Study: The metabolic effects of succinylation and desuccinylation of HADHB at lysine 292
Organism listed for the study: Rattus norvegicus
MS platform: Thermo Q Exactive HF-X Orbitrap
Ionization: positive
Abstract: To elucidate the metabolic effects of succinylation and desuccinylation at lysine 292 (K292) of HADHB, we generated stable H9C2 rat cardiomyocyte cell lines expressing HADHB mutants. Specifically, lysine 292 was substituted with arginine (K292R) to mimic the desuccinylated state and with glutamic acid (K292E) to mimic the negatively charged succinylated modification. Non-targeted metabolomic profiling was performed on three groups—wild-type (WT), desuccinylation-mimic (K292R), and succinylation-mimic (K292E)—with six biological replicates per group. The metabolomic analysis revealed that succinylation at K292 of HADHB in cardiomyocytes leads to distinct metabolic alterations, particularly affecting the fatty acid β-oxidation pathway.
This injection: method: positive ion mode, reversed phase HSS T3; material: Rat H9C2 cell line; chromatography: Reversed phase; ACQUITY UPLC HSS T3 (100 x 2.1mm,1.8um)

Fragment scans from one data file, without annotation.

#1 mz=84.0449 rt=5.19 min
55.0548=6, 56.0499=22, 67.0543=3, 84.0453=100

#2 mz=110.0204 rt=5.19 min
67.0549=2, 68.9941=3, 72.9377=2, 77.0020=3, 77.9995=100, 78.9992=8, 86.0070=2, 87.0047=68, 88.0047=25

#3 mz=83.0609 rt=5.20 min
55.0548=43, 56.0500=38, 83.0607=100

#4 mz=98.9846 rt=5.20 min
56.9656=1, 71.0500=1, 80.9741=1, 81.0704=1, 98.9851=100

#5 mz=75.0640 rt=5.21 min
74.0604=100, 74.0967=1, 75.0639=8

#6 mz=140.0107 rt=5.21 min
56.9656=8, 57.9355=15, 69.0340=5, 74.0969=7, 95.0858=2, 97.0652=3, 98.9618=18, 98.9756=8, 98.9840=23, 116.9719=100, 126.9672=2

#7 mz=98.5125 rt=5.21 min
56.9656=100, 70.0657=50, 71.0500=43, 80.9741=46, 81.0704=61

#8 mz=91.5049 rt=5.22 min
56.9651=6, 65.0391=100, 73.0482=7, 73.0844=44, 74.0489=10, 81.0383=5

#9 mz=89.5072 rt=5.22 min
72.0452=100, 72.0814=15, 73.0481=3

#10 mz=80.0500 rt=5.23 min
53.0393=1, 80.0497=100

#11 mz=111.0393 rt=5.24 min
72.9377=2, 77.9994=51, 78.9991=35, 79.9974=4, 87.0046=36, 88.0046=100, 89.0020=15, 97.0096=8

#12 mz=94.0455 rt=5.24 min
53.0394=2, 55.0547=3, 62.0246=61, 63.0234=2, 67.0548=14, 71.0300=100, 72.0280=6, 77.0389=2, 80.0351=3, 82.0142=7, 83.0387=2, 91.0549=2

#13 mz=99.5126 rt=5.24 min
71.0499=73, 80.9741=100, 81.0706=93

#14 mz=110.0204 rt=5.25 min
68.9940=2, 72.9377=2, 77.0019=2, 77.9994=100, 78.9997=8, 86.0070=3, 87.0045=85, 88.0045=25

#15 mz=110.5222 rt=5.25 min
68.9940=2, 72.9377=3, 77.9994=100, 78.9992=23, 87.0046=74, 88.0046=58, 97.0097=4

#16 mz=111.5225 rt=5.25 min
77.9995=3, 78.9991=32, 79.9974=10, 87.0046=2, 88.0046=100, 89.0020=28, 97.0097=8

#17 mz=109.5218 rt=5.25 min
67.0550=3, 72.9375=3, 77.0019=8, 77.9994=100, 86.0071=6, 87.0046=71

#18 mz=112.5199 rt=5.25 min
70.0292=5, 79.9974=27, 80.9959=3, 88.0045=5, 89.0021=100, 90.0009=10, 96.0082=3, 98.0072=10

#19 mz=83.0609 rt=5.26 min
55.0548=52, 56.0500=52, 83.0609=100

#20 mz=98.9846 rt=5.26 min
56.9656=1, 70.0657=1, 80.9741=1, 81.0704=1, 98.9851=100

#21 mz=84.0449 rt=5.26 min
55.0548=7, 56.0500=20, 84.0453=100

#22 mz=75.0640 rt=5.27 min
74.0604=100, 74.0966=1, 75.0639=9

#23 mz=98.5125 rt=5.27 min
56.9655=100, 70.0657=42, 71.0500=40, 80.9741=32, 81.0704=42

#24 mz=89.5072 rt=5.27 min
72.0452=100, 72.0813=17, 73.0481=3

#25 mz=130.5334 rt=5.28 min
56.0500=2, 78.9997=2, 84.0453=100, 85.0484=5, 88.0046=9, 115.9640=2

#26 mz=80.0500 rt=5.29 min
53.0394=1, 80.0497=100

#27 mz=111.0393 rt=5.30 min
72.9377=2, 77.9994=53, 78.9991=38, 79.9974=6, 87.0046=41, 88.0046=100, 89.0020=13, 97.0097=7

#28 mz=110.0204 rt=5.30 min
72.9377=3, 77.9994=100, 78.9992=9, 87.0046=70, 88.0046=25

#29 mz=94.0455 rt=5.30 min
55.0548=3, 62.0246=56, 63.0234=3, 67.0548=13, 71.0300=100, 72.0281=7, 80.0353=3, 82.0142=6, 83.0384=3, 91.0550=2

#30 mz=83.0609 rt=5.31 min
55.0544=37, 56.0500=43, 77.9285=20, 83.0606=100

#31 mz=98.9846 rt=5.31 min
56.9656=1, 70.0657=1, 80.9741=1, 81.0706=1, 98.9840=100

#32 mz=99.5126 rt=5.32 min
71.0499=61, 72.0448=73, 80.9738=85, 81.0705=100, 83.0137=54

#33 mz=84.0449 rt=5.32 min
55.0548=4, 56.0499=22, 67.0549=3, 84.0453=100

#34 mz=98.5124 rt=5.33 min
56.9656=100, 70.0657=35, 71.0500=52, 80.9741=38, 81.0704=73

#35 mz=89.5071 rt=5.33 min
72.0452=100, 72.0814=16, 73.0482=3

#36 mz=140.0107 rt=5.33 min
56.9656=8, 57.9355=16, 69.0340=10, 74.0967=3, 83.0493=2, 97.0650=3, 98.9618=17, 98.9756=6, 98.9851=24, 116.9719=100, 121.1008=2, 126.9681=2

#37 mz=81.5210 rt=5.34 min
53.0394=18, 54.0343=8, 65.0391=4, 66.0473=4, 79.0550=100

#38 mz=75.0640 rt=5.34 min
74.0604=100, 74.0966=1, 75.0639=8

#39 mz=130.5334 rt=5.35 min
78.9998=2, 84.0453=100, 85.0483=5, 88.0046=9

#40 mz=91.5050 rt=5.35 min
65.0391=100, 73.0133=6, 73.0850=38, 74.0489=9, 76.0697=6

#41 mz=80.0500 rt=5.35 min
53.0393=1, 80.0497=100

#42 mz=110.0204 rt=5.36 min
68.9939=4, 72.9377=3, 77.0019=3, 77.9994=100, 78.9991=10, 87.0046=76, 88.0045=29, 97.0105=3

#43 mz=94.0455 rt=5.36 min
53.0394=2, 55.0548=4, 62.0246=56, 63.0234=4, 67.0549=15, 71.0294=100, 72.0281=7, 80.0352=3, 82.0142=6, 83.0387=2, 91.0551=3

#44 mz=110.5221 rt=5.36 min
68.9940=2, 72.9377=3, 77.9994=100, 78.9991=22, 87.0046=75, 88.0046=60, 97.0096=4

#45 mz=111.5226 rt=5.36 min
77.9994=2, 78.9999=36, 79.9974=10, 88.0046=100, 89.0020=26, 97.0098=7, 98.9618=2

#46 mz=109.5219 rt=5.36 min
68.9940=3, 72.9373=3, 77.0019=8, 77.9994=100, 86.0070=5, 87.0046=72

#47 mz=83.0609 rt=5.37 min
50.9526=13, 55.0548=36, 83.0606=100

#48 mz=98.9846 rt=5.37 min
56.9656=1, 70.0657=1, 71.0500=1, 80.9741=1, 81.0704=1, 98.9851=100

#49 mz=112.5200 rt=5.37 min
70.0292=5, 78.9998=2, 79.9974=31, 80.9960=3, 88.0047=6, 89.0021=100, 90.0010=11, 96.0081=2, 98.0081=10

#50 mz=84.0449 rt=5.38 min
55.0548=5, 56.0500=21, 61.0033=3, 84.0453=100

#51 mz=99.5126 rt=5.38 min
71.0499=68, 72.0453=68, 80.9739=67, 81.0705=100

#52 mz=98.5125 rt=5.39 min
56.9656=100, 70.0657=38, 71.0500=30, 80.9741=46, 81.0704=44

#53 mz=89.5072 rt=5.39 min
72.0453=100, 72.0814=16, 73.0482=3

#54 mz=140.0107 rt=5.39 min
56.9656=8, 57.9355=15, 69.0340=6, 74.0968=4, 97.0648=2, 98.9619=16, 98.9756=9, 98.9840=22, 116.9719=100

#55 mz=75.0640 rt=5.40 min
74.0604=100, 74.0967=1, 75.0639=8

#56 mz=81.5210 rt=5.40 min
53.0394=21, 54.0343=16, 54.0424=3, 65.0389=4, 66.0472=4, 79.0550=100

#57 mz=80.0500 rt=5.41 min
53.0394=1, 80.0497=100

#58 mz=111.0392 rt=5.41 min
77.9994=48, 78.9999=36, 79.9975=5, 87.0046=31, 88.0046=100, 89.0020=14, 97.0097=7, 98.9618=2

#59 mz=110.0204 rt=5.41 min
72.9377=2, 77.9994=100, 78.9999=10, 87.0046=70, 88.0046=28

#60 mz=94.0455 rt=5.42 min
53.0191=2, 55.0548=3, 62.0246=59, 63.0235=4, 67.0549=15, 71.0294=100, 72.0282=6, 77.0389=2, 80.0349=3, 82.0141=6, 83.0387=3, 91.0550=2

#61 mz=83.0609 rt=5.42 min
55.0548=57, 56.0500=49, 83.0607=100

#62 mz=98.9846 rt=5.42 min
56.9651=1, 70.0657=1, 71.0500=1, 80.9741=1, 81.0704=1, 98.9851=100

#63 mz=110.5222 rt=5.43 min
68.9940=3, 72.9377=3, 77.9994=100, 78.9998=20, 87.0046=74, 88.0046=58, 97.0096=5
